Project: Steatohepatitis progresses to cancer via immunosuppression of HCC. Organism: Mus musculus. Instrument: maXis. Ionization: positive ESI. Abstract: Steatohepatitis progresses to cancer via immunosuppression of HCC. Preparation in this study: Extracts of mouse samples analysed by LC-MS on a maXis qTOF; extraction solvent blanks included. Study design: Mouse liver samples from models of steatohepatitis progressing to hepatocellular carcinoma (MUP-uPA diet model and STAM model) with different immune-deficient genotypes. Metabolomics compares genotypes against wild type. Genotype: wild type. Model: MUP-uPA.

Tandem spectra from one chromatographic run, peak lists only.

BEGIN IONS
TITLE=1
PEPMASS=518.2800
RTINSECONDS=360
179.176 7
187.159 7
220.032 8
323.162 6
337.185 6
360.185 7
395.187 9
395.229 27
399.330 17
413.167 7
413.236 45
414.235 20
429.225 7
430.238 12
431.249 48
432.250 18
449.256 58
450.253 7
467.264 51
468.273 18
477.248 12
493.244 9
495.265 100
495.986 8
496.263 8
497.266 7
500.281 7
515.292 7
END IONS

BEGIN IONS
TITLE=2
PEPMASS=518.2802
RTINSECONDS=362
85.066 11
129.075 10
160.017 10
171.108 9
185.123 11
238.163 13
279.104 12
327.258 11
333.219 11
337.199 10
395.225 28
413.235 36
413.278 10
414.241 17
431.248 65
432.244 21
435.312 10
449.256 61
467.268 55
468.286 18
493.248 14
495.263 100
496.267 25
498.495 18
501.238 11
507.529 11
512.774 10
513.562 11
END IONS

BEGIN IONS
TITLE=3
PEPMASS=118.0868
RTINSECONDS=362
85.948 7
118.087 100
END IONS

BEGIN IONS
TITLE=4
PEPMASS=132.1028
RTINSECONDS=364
86.098 41
112.021 14
114.969 9
115.967 9
132.104 100
END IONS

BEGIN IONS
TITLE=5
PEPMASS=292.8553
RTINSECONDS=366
81.074 66
95.085 66
97.019 48
113.107 37
129.110 40
135.018 48
136.113 40
141.102 36
147.109 42
152.881 54
188.094 49
196.111 45
198.072 55
201.772 54
206.115 42
213.077 43
217.084 55
221.045 39
222.222 40
230.147 37
233.107 48
234.125 48
243.255 36
259.125 48
260.106 57
283.139 57
288.066 54
292.860 100
END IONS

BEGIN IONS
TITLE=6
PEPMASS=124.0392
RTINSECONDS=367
80.050 10
124.040 100
END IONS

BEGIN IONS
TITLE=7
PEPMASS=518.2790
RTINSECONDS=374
129.070 6
321.142 9
337.209 6
353.282 6
355.265 10
379.198 6
393.207 7
395.223 16
396.231 10
413.235 66
414.244 14
421.188 7
431.251 59
432.247 27
433.249 6
449.255 32
450.249 12
465.223 7
467.229 8
467.268 62
468.275 15
469.262 6
473.320 10
477.246 7
495.262 100
496.266 19
498.510 10
515.305 7
END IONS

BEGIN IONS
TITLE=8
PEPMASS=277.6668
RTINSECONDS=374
81.069 11
107.089 33
109.103 11
121.103 11
123.046 13
135.119 16
136.933 11
147.120 25
155.082 11
157.020 11
175.112 13
184.097 11
207.123 22
216.128 28
225.133 97
228.137 33
230.100 11
234.136 22
237.145 100
246.187 17
248.149 38
257.105 16
257.152 23
257.897 13
266.155 24
276.160 15
END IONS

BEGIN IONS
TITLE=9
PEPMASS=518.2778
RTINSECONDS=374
163.006 6
203.146 9
216.051 7
262.250 13
323.190 6
337.194 6
361.123 6
395.226 37
413.236 54
414.238 13
431.247 63
432.161 6
432.251 33
447.235 10
449.258 52
450.264 19
465.275 6
467.269 60
468.282 6
469.272 7
478.260 7
479.232 6
479.520 6
495.159 8
495.264 100
496.272 11
498.479 6
499.288 7
END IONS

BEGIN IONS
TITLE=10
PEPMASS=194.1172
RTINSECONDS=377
131.005 9
135.045 18
136.048 9
143.982 10
147.091 10
147.174 8
150.994 10
153.025 9
159.020 7
167.022 9
194.121 100
END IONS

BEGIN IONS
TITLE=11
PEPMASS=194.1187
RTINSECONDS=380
81.073 9
89.063 13
99.009 10
120.080 8
133.089 8
135.045 5
149.059 9
152.932 5
164.984 10
166.987 7
167.023 5
167.067 7
169.054 8
170.908 7
178.114 8
180.901 7
194.117 100
END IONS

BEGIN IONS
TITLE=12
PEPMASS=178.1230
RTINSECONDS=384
94.957 4
119.049 19
121.062 7
130.996 8
131.995 9
149.061 18
150.016 4
171.943 7
172.940 9
178.121 100
END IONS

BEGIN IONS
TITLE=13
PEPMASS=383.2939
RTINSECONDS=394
107.085 5
109.068 6
115.058 4
119.082 4
129.091 6
131.085 9
135.116 7
145.104 7
159.121 8
160.123 4
161.133 5
169.124 4
174.142 4
176.152 4
181.159 4
185.111 4
185.135 8
199.150 4
213.164 8
225.162 4
227.183 7
319.249 7
329.336 4
333.207 4
337.254 10
363.238 4
381.264 5
383.292 100
END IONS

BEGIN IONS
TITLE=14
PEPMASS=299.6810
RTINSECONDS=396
110.102 9
123.078 10
133.065 12
146.105 9
164.156 11
173.136 13
199.140 13
215.119 31
223.138 11
223.161 9
224.128 43
225.085 14
233.125 10
238.141 19
244.723 10
247.146 100
249.139 10
256.154 62
260.876 13
265.156 14
266.158 24
268.159 41
270.281 11
277.106 10
277.167 17
282.282 25
283.284 27
286.169 12
END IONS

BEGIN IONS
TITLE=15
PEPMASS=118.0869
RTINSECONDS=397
75.056 10
93.954 7
118.086 100
END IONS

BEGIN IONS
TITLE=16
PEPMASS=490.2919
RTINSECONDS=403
86.098 4
104.107 26
126.026 2
146.976 7
159.084 3
162.947 6
166.062 3
184.071 10
194.111 2
198.970 3
211.205 2
285.243 9
286.240 3
320.277 2
344.149 2
431.217 35
433.740 2
450.234 3
452.307 2
459.734 2
474.298 3
480.789 3
487.286 9
487.345 3
487.789 12
488.280 6
488.308 5
490.289 100
END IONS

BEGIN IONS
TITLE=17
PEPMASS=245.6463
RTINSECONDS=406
105.069 18
159.031 23
162.138 17
167.001 19
171.087 23
177.026 18
184.096 30
187.152 25
188.104 24
191.100 30
201.091 33
204.022 27
207.118 20
216.126 100
219.129 21
225.131 56
234.137 91
237.111 22
243.140 24
244.133 30
END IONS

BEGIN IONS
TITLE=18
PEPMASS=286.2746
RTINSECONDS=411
91.055 6
95.082 6
109.104 5
124.995 5
136.118 6
149.097 5
151.009 5
154.941 4
175.988 7
179.147 5
184.080 6
187.019 5
215.112 6
235.083 5
240.100 11
240.265 8
243.103 7
256.268 18
257.218 7
258.145 6
266.893 6
267.140 8
268.242 6
268.267 9
269.266 5
274.002 6
274.215 7
286.272 100
END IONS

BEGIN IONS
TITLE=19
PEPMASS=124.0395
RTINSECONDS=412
80.053 7
113.963 6
124.042 100
END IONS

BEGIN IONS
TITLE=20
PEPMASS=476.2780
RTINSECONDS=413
143.066 13
147.118 14
162.140 18
163.155 16
168.176 13
195.002 18
201.060 15
214.131 17
216.067 29
283.180 19
299.752 16
311.261 27
319.164 26
335.257 81
336.262 22
337.264 17
341.282 14
410.269 18
422.249 13
431.218 47
443.288 14
450.278 18
455.781 13
458.263 22
473.281 32
473.328 26
474.263 42
476.282 100
END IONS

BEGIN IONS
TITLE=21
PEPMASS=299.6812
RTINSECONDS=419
93.080 10
103.008 14
135.121 17
186.079 11
193.109 11
196.110 19
205.168 10
215.117 19
220.130 9
224.127 23
229.136 31
237.166 9
238.140 35
247.148 77
253.198 10
256.890 9
261.137 13
264.268 10
265.157 29
266.113 9
268.162 51
270.155 13
274.168 12
279.162 10
282.280 100
283.281 19
286.171 34
288.170 9
END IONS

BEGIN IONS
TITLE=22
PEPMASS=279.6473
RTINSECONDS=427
81.071 6
86.098 12
95.088 9
104.107 17
118.920 11
125.001 14
136.933 10
137.025 6
140.984 6
159.048 5
161.141 5
162.946 7
166.065 11
172.949 7
180.957 10
181.025 9
184.075 54
185.077 8
209.004 5
216.984 6
217.074 6
224.105 8
233.056 6
240.101 100
241.104 9
244.947 6
257.103 5
END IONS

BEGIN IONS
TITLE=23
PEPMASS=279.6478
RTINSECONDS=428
81.069 4
86.099 17
104.109 13
112.990 7
118.921 13
125.001 35
131.001 5
136.931 6
158.040 5
162.949 7
166.065 6
167.044 5
170.913 6
180.958 7
181.036 5
184.074 64
185.071 5
188.925 5
198.965 8
210.100 6
210.971 5
215.944 7
240.099 100
241.101 8
250.100 5
269.984 9
270.143 9
271.143 6
END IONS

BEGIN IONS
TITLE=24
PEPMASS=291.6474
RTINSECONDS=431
86.098 10
93.072 6
95.087 5
104.107 26
112.991 11
118.922 12
125.001 49
136.932 28
139.033 6
154.940 9
158.038 7
162.945 10
166.063 9
167.040 5
180.957 14
181.026 15
184.073 81
185.075 6
192.962 6
198.970 11
210.969 6
216.980 6
226.017 6
240.035 12
240.100 100
241.104 11
255.127 8
283.144 21
END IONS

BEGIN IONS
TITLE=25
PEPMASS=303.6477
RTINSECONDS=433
87.100 24
91.056 42
112.990 19
124.999 32
133.034 25
133.063 18
136.930 30
151.010 29
167.029 20
180.961 28
181.026 18
184.074 59
185.075 45
212.242 25
224.060 18
229.029 39
230.233 25
237.066 25
240.102 100
241.104 37
242.179 20
246.980 18
254.288 25
259.122 20
265.121 24
274.148 23
283.136 27
284.296 87
END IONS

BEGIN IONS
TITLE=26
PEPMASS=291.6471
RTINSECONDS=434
125.005 81
133.102 40
136.933 47
143.087 29
154.944 45
159.041 33
169.915 30
172.003 34
175.028 29
184.050 33
184.077 100
185.072 34
186.925 29
188.925 36
196.077 37
197.045 29
210.963 33
228.980 63
231.112 35
240.105 65
246.063 33
250.097 29
256.053 33
260.076 34
261.104 35
268.164 44
271.126 62
283.155 57
END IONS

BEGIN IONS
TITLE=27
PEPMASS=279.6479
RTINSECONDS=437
79.056 13
86.097 14
104.108 41
105.072 10
112.991 28
125.002 37
131.003 35
136.932 43
154.946 14
158.040 29
162.946 32
163.948 9
167.046 18
180.959 38
181.025 10
184.073 100
185.080 12
198.976 11
210.964 13
213.957 14
228.976 17
240.100 19
250.111 17
254.993 15
258.041 10
END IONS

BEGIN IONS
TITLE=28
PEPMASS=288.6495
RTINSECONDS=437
86.100 24
95.089 13
104.108 29
112.993 8
131.004 8
136.929 16
140.987 10
161.132 8
162.949 16
165.003 9
166.060 9
181.025 8
184.073 100
188.917 7
193.050 11
198.968 10
199.937 8
214.940 15
240.099 75
241.101 11
252.959 9
255.001 9
256.003 34
272.988 8
274.012 14
278.129 13
282.023 9
287.138 16
END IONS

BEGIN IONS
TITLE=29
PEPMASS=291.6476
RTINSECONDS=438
81.072 14
86.099 19
91.056 9
93.069 16
104.105 38
112.992 18
118.922 17
124.999 14
135.925 9
136.931 23
154.942 24
158.041 12
162.948 21
167.045 14
180.961 24
184.040 9
184.074 100
185.072 10
192.959 13
198.967 19
216.975 11
228.976 11
240.100 55
241.103 10
244.029 11
253.109 10
255.135 9
283.143 29
END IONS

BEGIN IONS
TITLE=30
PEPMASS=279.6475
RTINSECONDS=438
86.097 29
95.088 17
99.046 20
104.111 100
109.101 18
123.082 26
124.999 41
139.032 56
162.950 29
166.059 34
172.953 19
177.992 21
181.028 30
184.073 72
192.087 20
206.941 27
208.003 22
209.028 18
210.983 20
224.093 23
228.977 19
233.125 23
240.098 49
241.106 25
251.152 39
254.999 19
261.141 30
271.142 27
END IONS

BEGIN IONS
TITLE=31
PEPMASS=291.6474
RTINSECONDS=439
86.099 23
91.057 15
95.086 17
104.109 53
105.111 14
115.054 9
118.922 58
125.002 16
131.085 11
135.926 12
136.932 22
158.043 12
162.946 15
163.014 9
166.067 15
167.023 15
167.043 10
172.951 10
180.960 13
184.073 100
198.967 28
210.968 42
216.978 9
228.983 11
240.097 36
246.992 11
254.990 11
283.144 18
END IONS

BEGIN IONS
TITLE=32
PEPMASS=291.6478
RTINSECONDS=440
79.052 14
104.109 71
110.978 18
112.991 33
118.923 19
125.002 20
133.105 14
136.931 29
139.035 19
154.942 30
162.949 24
172.954 16
180.959 39
184.074 100
190.963 17
192.991 14
196.096 14
198.968 44
210.969 36
216.980 25
224.106 15
228.980 65
240.096 24
240.777 20
240.826 13
251.122 17
264.142 17
288.156 13
END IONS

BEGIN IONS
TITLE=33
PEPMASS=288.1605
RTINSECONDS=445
86.097 7
118.918 11
121.105 7
131.003 6
139.034 10
146.971 11
162.945 9
164.993 8
178.002 6
180.956 12
181.030 10
184.075 82
185.074 11
195.950 7
198.044 7
216.978 10
240.100 100
241.109 10
249.146 10
258.039 8
266.946 8
267.010 7
268.152 23
277.032 10
277.153 79
278.152 8
279.135 7
286.163 8
END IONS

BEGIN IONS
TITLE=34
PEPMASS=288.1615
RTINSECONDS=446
83.083 22
86.080 18
99.117 18
112.991 34
113.063 31
124.999 42
126.002 19
130.028 20
131.007 18
157.025 22
158.034 22
158.971 20
164.986 22
166.061 18
168.999 21
169.112 19
169.916 24
178.995 20
184.073 100
196.963 20
206.998 27
207.050 20
240.098 87
267.111 21
268.110 26
268.142 29
277.125 50
277.151 85
END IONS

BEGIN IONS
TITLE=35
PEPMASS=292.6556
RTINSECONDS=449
81.072 17
86.099 36
93.073 20
104.108 19
118.917 19
122.019 14
125.002 15
136.934 21
146.994 13
154.944 30
162.950 23
169.048 14
172.948 22
184.014 13
184.071 100
195.947 22
207.071 18
212.960 20
213.952 20
216.937 12
228.979 15
240.098 82
241.101 18
244.019 13
265.112 15
271.988 13
275.122 13
279.153 13
END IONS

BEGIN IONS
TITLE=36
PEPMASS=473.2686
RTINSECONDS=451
120.968 7
136.932 4
149.138 3
155.014 8
172.953 4
173.022 3
195.006 7
210.969 5
257.244 3
290.937 4
299.259 100
300.262 13
308.947 13
313.274 17
314.275 6
364.969 6
379.222 4
415.235 8
433.232 55
434.238 7
435.249 9
442.759 5
449.198 16
450.193 3
451.746 4
453.260 4
467.206 11
473.264 27
END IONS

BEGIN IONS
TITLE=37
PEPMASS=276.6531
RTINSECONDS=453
104.106 73
109.105 25
125.005 36
136.931 57
149.010 28
149.100 32
149.130 28
174.035 31
176.040 26
179.949 33
180.948 31
182.966 30
184.077 100
188.992 25
196.928 41
199.932 31
210.962 25
221.192 25
232.063 42
233.137 29
237.998 29
239.236 32
243.179 34
244.026 32
250.114 33
256.006 58
257.948 54
260.077 32
END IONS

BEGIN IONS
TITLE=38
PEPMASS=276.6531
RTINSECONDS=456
84.091 42
85.106 55
95.086 100
105.110 39
118.917 41
123.115 58
127.081 50
137.129 53
140.030 44
140.896 41
149.010 53
162.942 72
168.081 41
180.953 39
184.237 63
185.076 37
190.988 41
212.870 39
214.941 42
218.128 45
234.876 47
240.095 50
245.128 48
255.998 81
257.004 41
258.894 61
268.148 66
273.720 63
END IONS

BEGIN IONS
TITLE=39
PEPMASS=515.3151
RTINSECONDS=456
86.098 10
104.108 54
146.983 15
162.947 5
184.075 9
240.100 2
313.273 16
314.276 3
339.288 10
459.248 100
460.253 18
478.330 9
479.340 3
485.779 2
496.340 7
515.314 75
END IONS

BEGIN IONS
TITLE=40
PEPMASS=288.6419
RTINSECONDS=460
81.072 5
86.097 8
95.087 4
97.101 4
104.107 8
121.108 6
124.999 5
154.028 4
169.921 5
174.987 6
181.026 11
184.000 4
184.074 19
189.010 5
196.930 11
203.023 4
213.941 4
237.993 5
240.060 6
240.100 100
241.105 11
256.002 14
258.008 6
273.020 5
274.022 4
280.140 9
284.031 4
285.115 4
END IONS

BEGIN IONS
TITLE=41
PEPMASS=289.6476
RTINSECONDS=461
82.064 6
95.088 7
104.105 6
121.108 9
125.001 26
142.979 8
158.039 6
174.963 7
176.986 9
181.030 10
184.071 13
189.004 19
191.007 7
201.001 12
201.938 9
204.046 9
208.934 7
209.083 8
225.094 6
237.992 14
240.102 100
241.107 11
253.956 9
256.003 22
258.019 10
259.014 8
274.016 10
288.140 16
END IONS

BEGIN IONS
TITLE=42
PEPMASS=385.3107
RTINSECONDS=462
121.099 16
137.137 13
145.099 11
151.115 11
161.133 28
162.097 10
183.115 12
187.153 17
197.138 12
201.144 10
202.170 13
206.125 10
209.973 17
215.182 10
228.051 14
275.204 11
293.068 14
321.259 13
345.126 11
347.268 12
353.239 13
363.749 14
366.179 11
367.336 27
382.290 14
383.142 18
383.251 15
385.305 100
END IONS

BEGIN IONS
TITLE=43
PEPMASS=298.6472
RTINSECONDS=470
81.068 10
97.054 11
104.107 22
109.055 10
113.997 9
118.919 11
136.940 13
165.163 12
184.073 30
185.213 10
192.960 20
196.934 12
210.968 15
216.980 16
228.978 10
238.154 9
241.140 10
242.070 9
249.161 13
250.044 12
255.969 10
259.105 11
279.233 10
281.159 41
289.277 10
290.108 22
290.161 100
295.161 12
END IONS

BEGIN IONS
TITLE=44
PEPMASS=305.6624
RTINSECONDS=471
81.071 21
105.110 13
125.000 17
131.003 18
132.997 19
154.941 28
166.055 13
180.961 17
181.023 18
184.077 100
188.926 14
196.929 14
216.983 22
240.099 99
267.117 13
267.210 16
269.104 14
271.159 12
273.122 23
273.980 16
281.132 16
283.916 18
286.179 15
290.168 29
294.130 16
END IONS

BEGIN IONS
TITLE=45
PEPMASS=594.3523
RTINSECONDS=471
104.106 7
146.984 24
147.117 4
177.159 4
184.074 7
198.117 3
299.146 3
301.161 3
339.288 10
389.302 12
390.317 4
411.291 7
457.303 3
466.239 5
467.369 3
517.069 3
535.283 17
536.283 7
552.762 4
575.216 5
581.317 5
590.826 3
591.352 4
591.434 3
591.830 3
592.279 4
592.337 5
594.349 100
END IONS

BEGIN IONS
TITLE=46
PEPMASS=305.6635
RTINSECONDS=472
82.052 30
85.098 27
104.107 40
124.999 25
154.944 32
162.950 34
170.108 35
179.106 27
181.028 44
184.072 79
198.084 37
198.966 43
206.874 29
213.024 37
230.939 36
240.100 100
241.085 37
242.885 32
246.988 71
251.098 27
256.006 34
257.172 33
261.149 32
270.118 29
272.124 29
275.127 27
280.103 31
283.956 34
END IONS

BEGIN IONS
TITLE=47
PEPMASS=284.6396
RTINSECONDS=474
109.102 29
118.921 32
135.117 20
136.932 100
145.099 21
147.032 18
154.926 20
154.943 32
164.081 26
172.956 35
190.965 41
192.951 21
194.976 16
209.156 18
210.962 19
210.976 18
212.114 22
221.875 18
224.877 20
234.137 24
236.068 16
243.138 20
246.000 17
259.899 42
261.136 20
271.115 27
276.733 22
279.108 17
END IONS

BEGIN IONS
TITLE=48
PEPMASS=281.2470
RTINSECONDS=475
82.074 31
83.088 79
86.098 34
104.107 45
109.099 44
111.117 82
118.920 52
123.118 42
125.133 48
135.119 100
136.932 58
149.132 37
168.151 35
179.173 33
184.070 40
208.929 34
221.231 56
228.979 47
233.941 36
240.091 50
261.135 32
261.176 36
263.243 91
270.173 33
271.126 39
277.868 32
279.278 35
281.250 92
END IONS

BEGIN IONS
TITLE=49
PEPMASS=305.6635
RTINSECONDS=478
91.057 29
104.103 21
112.994 48
118.918 42
124.999 16
131.004 16
135.118 16
166.052 21
179.037 22
180.956 17
184.074 100
192.956 35
196.074 18
216.983 29
225.861 28
228.975 31
236.978 24
237.111 15
240.100 30
241.099 29
265.114 16
271.974 21
273.976 16
281.127 26
END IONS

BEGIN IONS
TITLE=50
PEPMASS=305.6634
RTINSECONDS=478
81.038 25
104.105 34
116.076 21
125.001 27
154.945 28
162.135 19
173.016 25
173.131 16
180.106 20
180.957 36
181.024 21
184.074 100
201.124 23
202.128 16
203.187 17
216.058 22
223.072 19
226.013 18
228.982 40
240.092 17
243.923 21
257.146 18
260.121 40
267.124 17
273.014 19
275.135 21
292.148 20
294.980 22
END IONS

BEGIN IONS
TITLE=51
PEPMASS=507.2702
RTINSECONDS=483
86.098 8
104.108 67
105.113 4
125.001 16
149.132 2
166.064 5
176.993 10
184.073 92
185.075 3
195.004 20
237.089 11
240.102 4
269.037 4
313.275 15
314.272 2
327.284 3
365.305 4
415.221 7
433.231 3
488.311 2
492.340 4
504.264 2
507.270 100
END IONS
